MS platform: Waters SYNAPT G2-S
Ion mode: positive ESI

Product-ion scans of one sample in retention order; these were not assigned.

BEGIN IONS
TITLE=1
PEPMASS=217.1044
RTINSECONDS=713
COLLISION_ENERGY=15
100.899 65
100.974 38
104.063 35
110.851 33
117.022 57
128.039 60
128.061 50
130.841 35
132.058 80
134.096 33
136.849 75
137.182 42
143.072 59
147.861 52
155.952 40
160.088 37
160.098 50
165.113 37
166.891 42
174.065 65
177.111 80
186.103 100
189.071 60
192.090 77
200.788 42
205.083 87
211.203 88
217.106 82
END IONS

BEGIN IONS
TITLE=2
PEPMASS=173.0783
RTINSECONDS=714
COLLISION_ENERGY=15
105.046 49
106.065 33
117.056 100
118.064 45
130.065 78
144.080 35
147.070 59
159.062 85
160.085 44
160.880 52
161.090 18
161.097 62
END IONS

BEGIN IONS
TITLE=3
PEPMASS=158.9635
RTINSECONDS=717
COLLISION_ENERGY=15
107.864 27
109.105 28
115.055 33
116.949 33
117.057 62
120.083 100
121.076 82
131.088 60
134.098 33
134.846 25
138.024 32
144.048 25
145.976 27
149.821 85
153.829 49
156.905 23
END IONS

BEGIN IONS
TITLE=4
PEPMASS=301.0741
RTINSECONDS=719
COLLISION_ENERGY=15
115.001 38
120.080 34
156.095 46
172.109 24
175.090 22
185.134 28
201.100 29
204.174 38
212.238 29
213.239 22
242.132 100
245.741 32
255.162 28
273.180 22
END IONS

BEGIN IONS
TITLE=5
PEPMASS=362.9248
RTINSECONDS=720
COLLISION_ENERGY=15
158.968 92
159.092 58
184.890 58
210.129 92
238.973 100
265.109 85
277.157 62
281.150 81
284.161 81
END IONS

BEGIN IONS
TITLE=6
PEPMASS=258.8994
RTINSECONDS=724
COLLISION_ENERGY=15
109.079 100
132.066 33
133.099 25
134.098 25
136.099 28
145.089 31
146.057 78
148.084 31
167.077 25
183.089 34
190.122 28
201.076 23
202.110 61
214.145 56
220.178 48
233.058 31
END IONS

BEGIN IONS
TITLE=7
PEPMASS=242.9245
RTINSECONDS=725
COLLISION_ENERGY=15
110.110 72
122.959 72
124.087 48
132.079 85
134.098 48
143.072 74
150.925 57
158.061 70
163.934 39
167.940 48
174.105 61
175.101 61
182.097 41
185.066 100
187.105 54
194.947 54
197.113 57
205.896 59
214.117 46
219.908 93
228.085 57
228.132 41
230.210 39
232.126 59
232.958 61
234.281 57
235.854 80
237.806 50
END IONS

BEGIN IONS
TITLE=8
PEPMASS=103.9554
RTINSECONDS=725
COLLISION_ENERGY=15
101.997 100
END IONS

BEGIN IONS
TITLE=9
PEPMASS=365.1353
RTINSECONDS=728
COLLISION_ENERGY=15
133.099 43
134.983 69
143.069 60
311.077 54
365.133 100
END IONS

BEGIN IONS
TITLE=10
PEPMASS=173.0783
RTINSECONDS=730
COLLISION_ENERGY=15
103.908 65
104.086 37
106.077 37
108.117 29
108.855 60
114.048 37
115.054 31
115.073 29
117.057 40
119.058 35
121.090 65
122.039 52
126.136 46
130.152 34
131.061 100
133.075 46
135.044 50
135.073 37
135.092 60
138.955 50
144.082 46
146.076 54
156.050 44
157.087 67
158.094 36
160.100 44
168.987 79
171.026 35
END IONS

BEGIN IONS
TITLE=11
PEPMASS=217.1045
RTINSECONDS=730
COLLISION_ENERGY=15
107.073 32
110.933 70
120.081 84
121.064 52
142.051 56
145.078 42
162.037 30
173.080 66
176.118 52
177.045 42
179.133 100
188.102 62
188.137 32
217.105 46
END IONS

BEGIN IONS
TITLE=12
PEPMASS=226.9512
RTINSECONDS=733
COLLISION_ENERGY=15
100.096 53
107.061 42
112.984 53
113.018 54
117.041 51
119.862 42
125.872 39
131.852 46
136.085 40
140.007 65
140.158 40
152.935 77
157.092 88
159.091 46
161.104 60
163.827 100
164.831 39
166.079 54
170.111 58
171.079 39
174.093 49
184.100 75
188.075 49
189.845 42
211.910 54
215.248 37
222.879 49
225.160 42
END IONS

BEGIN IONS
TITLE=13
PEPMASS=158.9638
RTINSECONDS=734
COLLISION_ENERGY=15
116.058 100
119.062 57
121.090 91
122.082 49
127.167 63
143.073 66
END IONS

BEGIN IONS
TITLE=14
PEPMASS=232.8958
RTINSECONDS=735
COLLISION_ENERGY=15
118.062 75
120.079 53
124.088 59
125.058 37
136.113 35
144.082 100
145.102 71
146.070 43
146.092 41
149.083 39
151.107 33
152.129 27
159.166 71
161.137 33
176.143 29
190.135 63
193.096 39
199.040 29
212.791 43
216.116 29
END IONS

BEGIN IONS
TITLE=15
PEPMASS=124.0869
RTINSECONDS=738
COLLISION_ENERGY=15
101.098 60
107.056 50
112.101 34
119.946 68
124.089 100
END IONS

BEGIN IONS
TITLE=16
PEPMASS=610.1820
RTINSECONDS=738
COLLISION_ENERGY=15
147.066 32
149.044 9
150.045 7
207.033 11
208.029 9
221.083 41
222.086 9
248.984 7
251.969 7
265.017 9
266.998 79
268.000 29
281.050 61
282.051 15
283.049 8
326.965 19
327.964 7
328.966 8
355.070 100
356.069 46
357.068 34
358.068 11
400.974 6
400.986 19
401.988 7
402.981 10
416.038 11
610.179 9
END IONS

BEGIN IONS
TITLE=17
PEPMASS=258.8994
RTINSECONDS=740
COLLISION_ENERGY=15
115.054 37
118.066 29
130.916 75
136.064 48
148.089 29
160.062 100
160.114 56
173.094 44
175.106 79
177.085 37
199.124 65
202.133 29
202.159 31
215.155 48
234.157 60
END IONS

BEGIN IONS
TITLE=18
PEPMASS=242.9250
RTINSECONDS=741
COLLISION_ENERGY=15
102.888 32
114.980 46
118.835 41
122.016 41
129.978 49
134.945 33
141.028 46
142.975 41
144.870 49
146.094 42
147.059 100
149.110 46
155.966 51
161.098 33
162.101 45
166.024 33
169.071 32
175.171 41
180.035 58
182.879 33
190.866 61
199.985 41
203.183 41
212.917 36
216.230 46
218.027 55
218.189 33
218.243 41
END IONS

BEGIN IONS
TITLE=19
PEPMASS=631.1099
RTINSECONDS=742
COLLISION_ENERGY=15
122.924 31
158.965 27
216.899 13
265.005 15
297.273 20
306.807 16
337.742 16
342.863 15
355.312 16
358.857 18
361.759 12
365.151 13
397.651 13
481.240 12
490.899 13
509.795 27
548.958 14
556.194 16
560.093 18
562.516 20
562.763 27
563.475 28
578.085 13
582.502 18
599.797 13
607.474 22
613.329 13
631.115 100
END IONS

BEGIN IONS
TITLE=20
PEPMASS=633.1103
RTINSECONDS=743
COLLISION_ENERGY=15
106.949 13
140.071 20
142.950 17
158.964 18
158.968 16
211.208 18
225.884 18
226.950 57
250.256 18
268.940 14
281.241 15
300.823 18
301.820 16
306.868 25
310.312 16
346.258 26
356.186 23
373.120 14
436.799 28
484.703 14
498.705 19
543.098 25
556.147 23
575.172 19
633.113 100
END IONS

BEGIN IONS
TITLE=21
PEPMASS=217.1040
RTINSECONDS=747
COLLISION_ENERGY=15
117.042 29
118.034 27
119.086 46
135.105 40
135.112 27
176.120 46
190.098 37
200.145 67
205.094 48
217.105 100
END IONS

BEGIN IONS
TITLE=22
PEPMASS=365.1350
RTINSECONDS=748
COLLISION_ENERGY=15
236.129 42
289.082 75
298.922 39
326.962 100
326.968 50
336.199 44
END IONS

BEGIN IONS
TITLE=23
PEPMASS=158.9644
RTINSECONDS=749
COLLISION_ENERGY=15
107.061 47
113.954 40
114.092 55
115.054 79
116.073 45
120.082 64
120.940 40
123.160 36
124.992 55
132.154 40
133.068 48
133.841 48
135.084 95
141.882 45
142.062 45
143.074 45
146.086 47
152.063 40
154.088 100
156.143 76
END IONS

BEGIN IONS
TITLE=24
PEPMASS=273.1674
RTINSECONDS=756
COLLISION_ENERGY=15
127.054 14
143.038 16
145.073 13
146.102 9
153.817 12
158.092 9
163.108 17
164.091 12
185.105 16
198.125 16
214.114 12
216.176 12
273.169 100
END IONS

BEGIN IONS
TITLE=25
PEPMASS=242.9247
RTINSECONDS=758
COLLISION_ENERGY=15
118.067 60
124.086 43
129.072 36
136.088 62
141.056 40
147.079 33
148.087 36
157.907 36
164.144 42
168.158 69
172.092 40
173.102 100
174.097 40
181.065 64
186.090 47
186.128 33
188.101 79
204.126 36
END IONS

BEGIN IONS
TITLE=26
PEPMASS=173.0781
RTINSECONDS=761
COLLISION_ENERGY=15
106.068 100
107.046 30
107.992 40
110.101 60
112.872 33
114.106 26
117.047 33
119.088 31
120.068 28
128.061 60
130.068 72
131.034 91
131.095 39
132.079 33
138.863 46
141.084 42
142.025 42
144.083 81
148.100 67
148.926 91
153.176 61
153.816 30
154.879 39
158.900 81
160.091 33
160.121 46
165.811 42
169.157 36
END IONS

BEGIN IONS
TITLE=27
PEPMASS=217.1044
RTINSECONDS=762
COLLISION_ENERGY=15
106.063 31
111.091 63
116.060 27
131.063 50
136.020 50
142.025 65
142.065 60
147.089 31
148.089 33
150.053 29
151.087 37
151.196 60
160.083 100
164.110 31
164.147 31
171.948 50
176.073 33
179.156 50
217.103 81
END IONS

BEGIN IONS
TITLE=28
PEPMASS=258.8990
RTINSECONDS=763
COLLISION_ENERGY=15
107.073 28
110.097 47
121.077 22
131.067 22
133.077 32
133.087 25
141.068 35
145.032 21
150.078 31
158.095 100
160.086 42
161.902 21
162.134 26
177.117 22
193.911 32
199.125 28
203.897 26
244.086 21
247.160 19
END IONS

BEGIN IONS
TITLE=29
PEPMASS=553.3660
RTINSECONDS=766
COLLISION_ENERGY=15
114.885 63
159.810 62
207.070 79
225.129 90
226.951 100
234.899 53
288.109 56
296.203 65
310.062 74
321.675 54
324.940 50
335.380 54
366.454 59
371.297 49
379.120 65
390.839 59
416.930 59
464.478 66
465.357 59
475.061 51
478.042 51
480.881 60
501.852 78
507.152 72
509.383 59
513.729 54
515.260 54
534.867 50
END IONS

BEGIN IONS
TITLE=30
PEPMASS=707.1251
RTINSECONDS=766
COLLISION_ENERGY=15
162.064 22
226.952 30
241.026 22
242.926 30
283.976 27
310.841 22
324.972 15
329.823 17
352.807 26
358.659 20
373.439 39
428.207 15
429.933 18
435.411 16
457.882 17
467.201 15
469.186 15
488.794 16
507.031 48
515.608 26
537.367 22
548.013 27
560.838 23
593.078 16
667.536 16
699.428 15
700.266 18
707.119 100
END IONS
